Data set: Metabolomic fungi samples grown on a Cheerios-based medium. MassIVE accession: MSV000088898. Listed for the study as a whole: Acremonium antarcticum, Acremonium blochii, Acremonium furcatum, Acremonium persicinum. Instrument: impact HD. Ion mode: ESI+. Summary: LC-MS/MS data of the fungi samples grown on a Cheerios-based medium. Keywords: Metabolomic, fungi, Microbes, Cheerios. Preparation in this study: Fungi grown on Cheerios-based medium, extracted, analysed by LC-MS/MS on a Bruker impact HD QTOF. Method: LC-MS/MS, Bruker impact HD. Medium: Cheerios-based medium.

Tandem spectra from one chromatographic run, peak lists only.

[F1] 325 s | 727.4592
+++ above 50% of base peak: m/z 727.461
+ below 15%: m/z 123.042 137.057 237.109 209.077 211.095 223.092 123.081 179.103 121.061 253.103 385.180 181.085 151.072 295.151 195.100 369.188 367.172 177.091 309.165 325.164 267.115 351.150 235.129 179.067 249.107 337.197 183.063

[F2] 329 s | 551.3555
+++ above 50% of base peak: m/z 551.358
+ below 15%: m/z 195.103 99.044 163.072 137.095 295.160 251.125 111.081 179.106 235.131 193.080 249.105 223.091 97.061 125.059 277.148 209.082 177.085 123.040 293.139 549.360 123.078 184.070 211.098 305.137 309.129 137.056 153.052

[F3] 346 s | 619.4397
+++ above 50% of base peak: m/z 540.006 619.438
++ 15-50%: m/z 477.989 558.018 475.991 415.970
+ below 15%: m/z 455.989 393.972 413.975 123.041 541.004 331.952 289.941 197.079 207.099 411.982 181.085 237.110 617.396 290.929 139.075 311.947 351.962 169.087 123.079 313.167 255.115 329.161

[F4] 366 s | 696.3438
+++ above 50% of base peak: m/z 581.242 637.306 659.287
++ 15-50%: m/z 582.247 638.308 525.182 393.086
+ below 15%: m/z 337.024 660.294 583.253 421.254 526.185 123.042 147.117 639.312 295.151 193.082 295.109 239.046 381.189 394.091 223.094

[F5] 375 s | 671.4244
+++ above 50% of base peak: m/z 671.425
++ 15-50%: m/z 407.240 360.215
+ below 15%: m/z 408.244 361.217 615.363 669.411 123.041 237.110 195.100 362.218 137.058 209.080 181.084 279.158 329.160 255.122 341.158 421.253 151.073 251.090 311.145 123.079 183.063

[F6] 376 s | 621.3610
+++ above 50% of base peak: m/z 621.362
++ 15-50%: m/z 540.005
+ below 15%: m/z 521.308 477.990 519.293 558.014 475.993 455.988 393.970 413.980 415.973 565.301 522.311 619.439 618.357 541.014 197.077 520.298 619.355 331.950 123.041 122.095 313.165 279.119 123.082 618.456 395.963 457.983

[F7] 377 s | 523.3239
+++ above 50% of base peak: m/z 523.324
++ 15-50%: m/z 521.309
+ below 15%: m/z 467.264 225.075 465.246 207.067 123.078 109.099 264.122 223.093 179.068 209.078 468.259 123.039 169.088 193.080 121.061 189.055 133.064 137.094 107.084 121.102 123.116 163.074 161.058 131.072 151.073 137.134

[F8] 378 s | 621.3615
+++ above 50% of base peak: m/z 540.006 621.360
++ 15-50%: m/z 477.988 558.017 475.992 393.974 455.988 541.009
+ below 15%: m/z 331.951 619.422 413.975 320.149 123.040 415.972 137.057 289.944 223.095 351.960 291.939 310.315 323.147 274.143 123.081 457.985 267.116 295.155 353.953 313.160

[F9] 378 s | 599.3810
+++ above 50% of base peak: m/z 232.133 276.123 322.129 230.117 546.306
++ 15-50%: m/z 302.102 304.117 294.133 548.322 277.129 169.049 260.126 378.193 233.137 323.134 204.136 278.139
+ below 15%: m/z 248.130 137.058 123.042 179.034 202.122 258.113 329.160 181.084 303.109 295.140 547.311

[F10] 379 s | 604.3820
+++ above 50% of base peak: m/z 602.366 604.382
+ below 15%: m/z 546.305 548.319 547.306

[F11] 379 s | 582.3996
+++ above 50% of base peak: m/z 230.118 276.123
++ 15-50%: m/z 302.102 179.033 232.132 231.120
+ below 15%: m/z 274.107 322.129 332.186 228.104 277.128 206.080 325.212 320.112 260.090 248.129 202.125 304.116 258.113 303.106 323.145 292.116 246.111 376.173 249.109 209.081 151.038 123.042

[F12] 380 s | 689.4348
+++ above 50% of base peak: m/z 689.435
+ below 15%: m/z 629.414 633.370 517.323 353.176 329.158 607.428 123.041 255.120 385.184 381.172 251.123 634.377 197.079 387.198 630.420 137.057 307.097 195.098 279.103 435.282 341.155 269.134 472.273 183.063 169.087 369.187 267.120

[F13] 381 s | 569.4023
+++ above 50% of base peak: m/z 569.402
++ 15-50%: m/z 181.082 123.042 197.075 209.079 123.081 267.120 295.153 137.057 253.104 329.160 279.121
+ below 15%: m/z 295.117 195.102 123.116 124.083 165.056 293.170 137.095 211.091 313.157 255.121 281.133 223.097 139.074 179.075 323.144 237.113

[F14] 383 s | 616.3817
+++ above 50% of base peak: m/z 616.382
+ below 15%: m/z 560.321 562.332 561.323 336.143 563.342 246.149 123.080 137.058 195.099 290.140 345.171 613.434 318.135 197.079 255.121 291.140 329.155 181.084 123.041 244.134 313.164 557.397 486.249 237.107 504.260 311.144 295.149

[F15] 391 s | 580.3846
+++ above 50% of base peak: m/z 580.385
++ 15-50%: m/z 404.244 478.317 302.175
+ below 15%: m/z 330.170 348.181 362.233 524.323 376.248 479.320 405.246 422.255 202.122 303.179 228.101 506.312 246.112 304.190 274.107 276.196 200.107 184.095 525.325 480.329 308.185 378.264 331.173 349.181

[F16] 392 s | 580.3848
+++ above 50% of base peak: m/z 580.382
++ 15-50%: m/z 302.175 123.042 295.154 123.080 209.078 237.108 478.317 223.093 362.232 197.078 323.145
+ below 15%: m/z 404.242 122.096 309.132 181.086 251.124 311.146 329.157 179.069 577.377 163.071 339.139 348.182 137.056 376.259 221.117 165.088

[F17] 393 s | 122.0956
+++ above 50% of base peak: m/z 122.096
++ 15-50%: m/z 106.064 107.072
+ below 15%: m/z 120.079 79.054 77.039 105.043 81.068 80.055 108.073 103.055

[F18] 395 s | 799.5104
+++ above 50% of base peak: m/z 799.509
++ 15-50%: m/z 407.241 488.299
+ below 15%: m/z 663.410 279.156 408.243 489.304 151.072 664.409 219.123 123.042 209.081 360.215 137.057 255.117 490.305 665.418 578.349 266.148 267.119 280.161 195.100 184.072 197.080 123.079 429.208 237.110 385.178

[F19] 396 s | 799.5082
+++ above 50% of base peak: m/z 799.509
++ 15-50%: m/z 407.241 488.299
+ below 15%: m/z 663.408 489.301 408.244 664.408 279.156 123.041 151.072 219.123 253.106 179.067 91.039 184.074 195.099 179.103 181.083 209.076 409.251 137.058 253.140 490.303 197.079 266.149

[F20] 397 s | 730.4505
+++ above 50% of base peak: m/z 730.451
++ 15-50%: m/z 676.403
+ below 15%: m/z 376.138 677.404 330.134 348.146 284.127 302.139 670.429 602.329 386.196 404.210 506.276 377.144 674.390 394.151 450.216 346.164 286.145 620.340 314.139 358.201 358.127 678.416 671.439 331.140 304.154 312.123

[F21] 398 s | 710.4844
+++ above 50% of base peak: m/z 330.134 376.139 302.139 284.129 348.144
++ 15-50%: m/z 386.196 286.143 394.150 404.208 312.123 358.129 358.202 314.138 377.142 331.137 332.148 450.213 304.153
+ below 15%: m/z 256.132 349.147 285.132 387.200 303.141 260.129 506.277 374.124 274.143 258.148

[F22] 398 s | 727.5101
+++ above 50% of base peak: m/z 376.140 676.403 330.134 348.145
++ 15-50%: m/z 386.197 302.139 674.388 284.128 394.151 286.143 450.213 404.207 506.276 358.127 312.122 374.122 358.202 314.138 332.147 377.143
+ below 15%: m/z 331.136 304.154 387.199 451.216 636.415 405.211 675.388 460.272

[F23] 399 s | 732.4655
+++ above 50% of base peak: m/z 732.466 730.451
+ below 15%: m/z 674.389 676.402 675.390

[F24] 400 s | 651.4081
+++ above 50% of base peak: m/z 651.409
++ 15-50%: m/z 649.394
+ below 15%: m/z 595.344 223.096 279.156 593.333 596.346 594.336 521.273 205.086

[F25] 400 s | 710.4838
+++ above 50% of base peak: m/z 284.129 358.201 386.198 374.123 330.133 302.138
++ 15-50%: m/z 460.271 256.134 376.139 260.090 123.041 328.118 346.129 312.120 348.142 286.144 251.054 197.076 181.084 223.094 387.201 394.149 209.078 285.134 404.208 351.180 461.276 430.189

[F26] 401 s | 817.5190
+++ above 50% of base peak: m/z 817.519
+ below 15%: m/z 560.393 814.523 137.057 477.321 255.120 209.078 123.042 181.084 365.192 237.111 815.540 385.179 251.126 459.228 195.097 757.492 253.103 323.147 457.210 211.092 295.152 367.175 193.084 279.159 407.241 197.080 325.160

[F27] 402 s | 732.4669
+++ above 50% of base peak: m/z 732.465
++ 15-50%: m/z 730.450
+ below 15%: m/z 477.321 123.041 676.405 329.158 195.098 181.083 209.078 197.079 672.448 137.056 341.158 478.323 677.406 237.110 223.096 387.202 179.106 311.147 306.172 253.102 255.119 293.134 242.153 313.161 279.157 324.180

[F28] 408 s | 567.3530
+++ above 50% of base peak: m/z 248.127 266.138
++ 15-50%: m/z 202.123 249.128 230.116
+ below 15%: m/z 460.265 220.134 221.115 512.376 209.080 267.139 237.109 123.041 195.102 295.153 193.121 193.082 181.083 122.096 215.073 400.247 323.145 163.072 147.115 253.143 175.110 325.167 289.148

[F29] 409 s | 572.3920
+++ above 50% of base peak: m/z 572.392
++ 15-50%: m/z 248.128 266.139 460.267 512.371
+ below 15%: m/z 400.246 202.122 513.373 220.134 288.120 461.271 348.141 230.117 401.252 317.175 249.130 267.141 195.100 175.111 203.125 123.041 267.119 181.083 197.079 137.057 209.078 329.158 237.111

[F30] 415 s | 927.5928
+++ above 50% of base peak: m/z 927.593
++ 15-50%: m/z 407.240
+ below 15%: m/z 616.382 663.412 266.149 360.212 279.156 617.385 664.413 123.042 151.074 295.151 267.126 281.138 137.058 408.241 706.436 925.609 219.123 223.095 311.149 443.226 483.218 209.078 473.231 397.185 705.424 195.099

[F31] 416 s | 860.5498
+++ above 50% of base peak: m/z 860.550
+ below 15%: m/z 858.535 804.487 805.490

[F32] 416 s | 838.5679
+++ above 50% of base peak: m/z 402.155
++ 15-50%: m/z 384.144 458.218 448.160 356.149 420.166 514.281 430.151 504.222 403.158 374.159 338.139
+ below 15%: m/z 459.219 440.207 449.165 532.291 476.228 515.283 385.148 412.214 634.359 421.171 357.150 310.145 328.156 430.224 588.354 505.225

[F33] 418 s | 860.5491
+++ above 50% of base peak: m/z 860.549
++ 15-50%: m/z 858.534
+ below 15%: m/z 804.487

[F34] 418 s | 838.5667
+++ above 50% of base peak: m/z 402.156 458.218 338.138 384.145 514.280 448.160
++ 15-50%: m/z 356.151 412.212 420.165 486.286 403.158 440.206 504.225 588.353 430.149 339.142 430.221 310.144 459.222 476.228 400.137 532.291 515.284 340.154 384.217
+ below 15%: m/z 328.154 441.212 456.199

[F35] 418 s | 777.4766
+++ above 50% of base peak: m/z 777.476
++ 15-50%: m/z 774.513
+ below 15%: m/z 775.516 723.428 295.116 714.491 721.409 123.041 724.432 715.494 433.223 334.167 197.077 277.106 351.182 137.057 209.078 249.108 321.094 387.202 255.120 367.104 181.082 401.179 415.196 717.458 385.185 603.376

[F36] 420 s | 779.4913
+++ above 50% of base peak: m/z 779.491
++ 15-50%: m/z 777.476
+ below 15%: m/z 723.427 721.413 724.431 295.117

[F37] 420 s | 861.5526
+++ above 50% of base peak: m/z 861.554
++ 15-50%: m/z 415.176 527.300 471.238 858.533
+ below 15%: m/z 859.537 472.241 528.304 675.352 581.242 804.488 416.174 563.227 619.293 267.120 731.415 123.042 149.058 163.110 805.492 181.083 321.136 197.078 676.354 195.095 417.186 209.076 800.527

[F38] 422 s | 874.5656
+++ above 50% of base peak: m/z 874.565 872.550
+ below 15%: m/z 816.486 818.499

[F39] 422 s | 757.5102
+++ above 50% of base peak: m/z 755.471
++ 15-50%: m/z 257.081 405.227 331.155
+ below 15%: m/z 229.086 433.221 359.150 507.296 479.297 303.159 377.158 349.164 406.232 209.077 123.041 255.123 434.229 275.088 303.089 321.097 258.086 377.232 121.062 195.099 215.071 699.407 508.299

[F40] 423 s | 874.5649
+++ above 50% of base peak: m/z 874.564 872.550
+ below 15%: m/z 818.501

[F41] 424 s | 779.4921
+++ above 50% of base peak: m/z 779.492
+ below 15%: m/z 777.476 723.424 295.118 123.041 255.121 277.106 137.058 724.429 403.193 193.084 197.080 209.078 351.180 295.150 329.158 323.149 259.100 265.134 776.513 409.221 249.107 179.102 195.102 253.108 237.113 322.171 252.160

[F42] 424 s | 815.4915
+++ above 50% of base peak: m/z 815.492
+ below 15%: m/z 199.133 181.123 200.136 182.126 125.095 419.242 617.366 123.042 397.261 137.057 126.099 398.264 181.083 221.114 197.078 209.079 812.543 387.199 255.120 313.161 397.180 195.098

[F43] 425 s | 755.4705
+++ above 50% of base peak: m/z 755.471
+ below 15%: m/z 699.406 123.041 753.456 237.108 209.078 197.079 137.056 405.229 700.412 255.120 295.149 331.155 253.138 267.120 385.179 229.086 257.082 211.096 381.183 184.073 122.095 377.157 195.097 235.132 363.182 439.229 181.087

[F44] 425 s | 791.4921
+++ above 50% of base peak: m/z 791.492
+ below 15%: m/z 735.430 736.432 661.357

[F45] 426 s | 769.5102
+++ above 50% of base peak: m/z 333.097 389.160 379.102 315.087 351.107 445.224
++ 15-50%: m/z 287.092 371.149 305.101 361.093 435.165 269.081 343.154 463.232 407.171
+ below 15%: m/z 334.101 317.100 390.164 361.165 289.106 446.225 767.470 380.107 316.090 335.110 519.299 352.111 271.096

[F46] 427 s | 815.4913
+++ above 50% of base peak: m/z 815.493
++ 15-50%: m/z 123.040 253.107 177.087 137.057 209.079 255.121 181.082 197.076 813.624 195.099
+ below 15%: m/z 239.089 223.094 237.108 139.073 439.231 385.178 221.112 381.191 369.186 415.196 329.159 307.149 325.164 441.212 455.224 383.198 397.188

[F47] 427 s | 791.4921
+++ above 50% of base peak: m/z 791.492
+ below 15%: m/z 735.428 736.434 788.524 661.353 737.436 789.532

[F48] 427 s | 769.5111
+++ above 50% of base peak: m/z 269.081 445.222 333.096 389.160 343.154 417.228 315.088 371.149 379.102
++ 15-50%: m/z 351.108 287.091 519.297 361.164 241.086 767.469 446.227 315.160 305.102 361.097 491.302 435.167 344.157 463.235 334.099 390.164 352.110 181.049
+ below 15%: m/z 418.229

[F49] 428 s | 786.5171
+++ above 50% of base peak: m/z 786.513
+ below 15%: m/z 726.491 346.165 727.510 735.427 300.159 269.079 445.225 318.172 364.177 614.366 417.228 519.294 491.298 343.153 123.041 379.104 389.157 371.146 728.511 197.079 328.152 705.545 315.084 435.165 223.095 209.078 282.147

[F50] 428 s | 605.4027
+++ above 50% of base peak: m/z 605.404 602.442
++ 15-50%: m/z 603.443 225.077 207.067
+ below 15%: m/z 137.057 545.383 491.320 197.078 490.313 433.255 209.077 123.042 493.272 237.107 181.084 226.079 179.070 329.153 313.161 281.135 195.096 323.151 255.118 122.097 193.087 179.107 237.143

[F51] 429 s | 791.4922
+++ above 50% of base peak: m/z 791.492
+ below 15%: m/z 735.430 736.434 661.356 788.535
